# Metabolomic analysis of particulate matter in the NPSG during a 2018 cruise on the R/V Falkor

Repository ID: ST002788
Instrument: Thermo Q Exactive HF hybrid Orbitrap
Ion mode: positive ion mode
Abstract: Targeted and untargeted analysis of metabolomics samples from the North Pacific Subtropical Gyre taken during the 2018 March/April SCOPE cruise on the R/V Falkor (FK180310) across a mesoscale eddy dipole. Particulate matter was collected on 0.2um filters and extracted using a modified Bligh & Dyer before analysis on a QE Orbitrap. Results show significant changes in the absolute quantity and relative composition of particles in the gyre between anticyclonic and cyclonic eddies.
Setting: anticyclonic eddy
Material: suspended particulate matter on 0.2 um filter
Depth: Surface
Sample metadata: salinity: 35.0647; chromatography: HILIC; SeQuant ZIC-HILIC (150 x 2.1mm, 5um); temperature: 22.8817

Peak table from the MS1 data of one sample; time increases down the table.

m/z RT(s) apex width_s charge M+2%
266.223 606 7.3e4 202 - -
89.042 606 5.7e4 12 - -
335.189 606 5.3e4 10 - -
297.170 606 4.6e4 32 - -
176.026 606 4.1e4 6 - -
121.065 607 7.6e4 208 - -
272.149 607 5.1e4 17 - -
390.212 607 5.0e4 69 - -
348.238 610 5.8e4 24 - -
251.985 610 4.9e4 34 - -
96.045 610 4.3e4 8 - -
147.984 610 4.2e4 23 - -
226.108 610 4.2e4 10 - -
95.050 611 9.0e4 40 - -
83.050 611 5.3e4 120 - -
113.096 611 5.2e4 56 - -
139.123 612 2.2e5 291 - -
216.123 612 1.1e5 24 - -
96.081 612 1.1e5 170 - -
274.274 612 6.5e4 211 - -
408.259 612 6.3e4 184 - -
232.118 612 5.7e4 81 - -
436.254 612 5.6e4 52 - -
191.107 612 5.1e4 10 - -
228.160 612 5.0e4 53 - -
286.165 612 4.9e4 9 - -
290.160 613 1.9e5 409 - -
182.165 613 5.7e4 104 - -
397.972 613 4.9e4 23 - -
244.118 613 4.3e4 9 - -
101.028 613 4.1e4 16 - -
306.191 615 1.7e5 201 - -
115.123 615 1.4e5 210 - -
131.118 615 1.4e5 199 - -
302.160 615 6.8e4 202 - -
196.097 615 6.3e4 64 - -
158.165 615 5.3e4 34 - -
303.959 615 5.2e4 34 - -
214.144 615 4.8e4 23 - -
69.034 615 4.2e4 13 - -
249.185 615 4.0e4 7 - -
255.159 616 1.0e5 267 - -
86.061 617 2.8e5 15 - -
87.045 617 1.8e5 14 - -
122.689 617 5.0e4 7 - -
338.217 617 4.4e4 34 - -
112.051 617 4.2e4 19 - -
185.154 617 4.1e4 24 - -
292.175 618 1.6e5 206 - -
280.176 618 5.9e4 175 - -
198.149 618 5.0e4 15 - -
187.144 618 4.9e4 16 - -
390.249 618 4.7e4 14 - -
138.028 621 1.1e5 200 - -
308.990 621 5.3e4 39 - -
191.107 621 4.2e4 11 - -
183.138 621 6.2e4 192 - -
85.029 621 4.6e4 7 - -
313.164 621 4.4e4 22 - -
118.062 622 1.6e5 11 - -
418.243 622 4.4e4 6 - -
143.107 622 4.1e4 10 - -
332.170 622 3.9e4 14 - -
88.040 624 5.7e4 34 - -
318.112 624 4.0e4 11 - -
245.139 625 6.2e4 49 - -
169.046 625 3.9e4 12 - -
106.050 626 3.3e5 15 - -
180.062 626 1.6e5 13 - -
76.040 626 1.5e5 14 - -
197.154 626 8.6e4 357 - -
325.201 626 4.8e4 17 - -
272.186 626 4.0e4 19 - -
244.155 627 8.1e4 352 - -
153.127 627 4.2e4 38 - -
227.330 627 4.0e4 55 - -
138.099 627 4.0e4 13 - -
88.113 628 1.1e5 101 - -
218.103 628 4.9e4 37 - -
414.981 628 4.7e4 20 - -
225.149 628 4.6e4 7 - -
112.051 628 4.4e4 14 - -
173.117 628 3.9e4 5 - -
396.037 629 4.9e4 14 - -
183.036 630 6.4e4 93 - -
276.181 631 1.2e5 202 - -
398.968 631 4.4e4 11 - -
251.128 632 4.5e4 4 - -
295.190 632 3.9e4 7 - -
324.202 633 1.1e5 198 - -
236.953 633 8.1e4 72 - -
91.543 633 5.3e4 5 - -
147.117 633 5.1e4 9 - -
294.155 633 4.9e4 39 - -
390.249 633 4.5e4 7 - -
106.038 633 4.3e4 39 - -
123.394 633 4.2e4 13 - -
122.689 633 4.0e4 15 - -
175.112 633 3.9e4 12 - -
224.037 634 7.7e4 192 - -
232.984 634 4.7e4 11 - -
501.913 634 4.2e4 17 - -
226.144 634 4.0e4 5 - -
140.997 635 5.0e4 12 - -
83.018 636 7.1e4 198 - -
297.170 636 4.9e4 23 - -
101.028 636 3.9e4 25 - -
224.128 637 6.0e4 31 - -
438.998 637 5.0e4 6 - -
207.102 637 4.8e4 15 - -
192.102 637 4.8e4 32 - -
136.022 637 4.0e4 14 - -
348.202 638 1.2e5 202 - -
397.972 638 7.0e4 29 - -
140.067 638 4.7e4 24 - -
266.124 638 4.1e4 16 - -
70.066 640 1.2e5 171 - -
147.984 640 4.4e4 11 - -
229.107 640 4.3e4 7 - -
240.986 640 4.1e4 12 - -
139.087 640 3.9e4 7 - -
148.106 641 6.3e4 102 - -
113.071 641 6.2e4 160 - -
348.070 641 5.3e4 18 - -
266.160 641 5.2e4 128 - -
147.117 641 4.9e4 22 - -
249.185 641 4.8e4 26 - -
207.138 641 4.7e4 39 - -
411.989 642 1.2e5 54 - -
315.180 642 5.3e4 94 - -
241.004 642 4.0e4 16 - -
159.077 643 1.6e5 15 - -
416.052 643 8.1e4 27 - -
346.186 643 5.1e4 12 - -
258.170 643 4.6e4 5 - -
89.108 643 4.6e4 6 - -
191.107 643 4.0e4 12 - -
356.280 644 4.4e4 22 - -
176.103 645 2.1e5 11 - -
85.065 645 5.1e4 88 - -
106.038 645 4.7e4 12 - -
414.981 645 4.4e4 5 - -
97.040 645 4.2e4 24 - -
175.112 645 4.0e4 8 - -
332.170 646 4.3e4 16 - -
272.186 646 4.3e4 11 - -
100.087 646 3.9e4 7 - -
341.104 646 3.9e4 20 - -
72.081 647 2.9e5 199 - -
167.071 647 6.7e4 25 - -
368.098 647 6.1e4 62 - -
413.987 647 6.0e4 39 - -
108.081 647 5.0e4 73 - -
154.123 647 4.9e4 126 - -
228.131 647 4.1e4 11 - -
155.070 648 1.6e5 473 - -
125.020 648 1.0e5 200 - -
94.066 648 7.3e4 351 - -
127.087 648 5.2e4 75 - -
149.133 648 4.0e4 6 - -
118.123 649 5.5e4 206 - -
313.144 649 4.6e4 19 - -
185.154 649 4.3e4 13 - -
311.185 650 5.8e4 187 - -
143.154 650 4.5e4 68 - -
404.265 650 4.5e4 16 - -
173.117 650 4.4e4 8 - -
95.050 650 7.6e4 22 - -
165.128 652 5.6e4 75 - -
390.249 652 4.0e4 6 - -
308.207 652 3.9e4 14 - -
211.056 653 1.2e5 14 - -
285.145 653 1.1e5 11 - -
252.083 653 8.4e4 15 - -
167.154 653 7.8e4 213 - -
301.165 653 7.7e4 341 - -
259.031 653 6.0e4 16 - -
196.133 653 5.3e4 103 - -
360.202 653 4.8e4 81 - -
176.026 653 4.5e4 30 - -
119.069 653 4.4e4 5 - -
160.097 653 4.3e4 16 - -
243.017 653 4.0e4 6 - -
84.045 654 3.2e5 15 - -
182.045 654 1.2e5 92 - -
102.055 654 1.0e5 16 - -
192.102 654 4.2e4 27 - -
253.180 655 4.8e4 53 - -
136.022 655 4.8e4 14 - -
141.139 655 4.7e4 38 - -
275.149 656 4.6e4 12 - -
158.165 656 4.5e4 26 - -
272.149 656 4.2e4 21 - -
232.191 656 4.1e4 9 - -
331.045 657 9.0e4 14 - -
377.146 657 8.1e4 12 - -
90.092 657 7.4e4 176 - -
184.181 657 6.2e4 198 - -
216.086 657 5.4e4 102 - -
299.149 657 5.3e4 59 - -
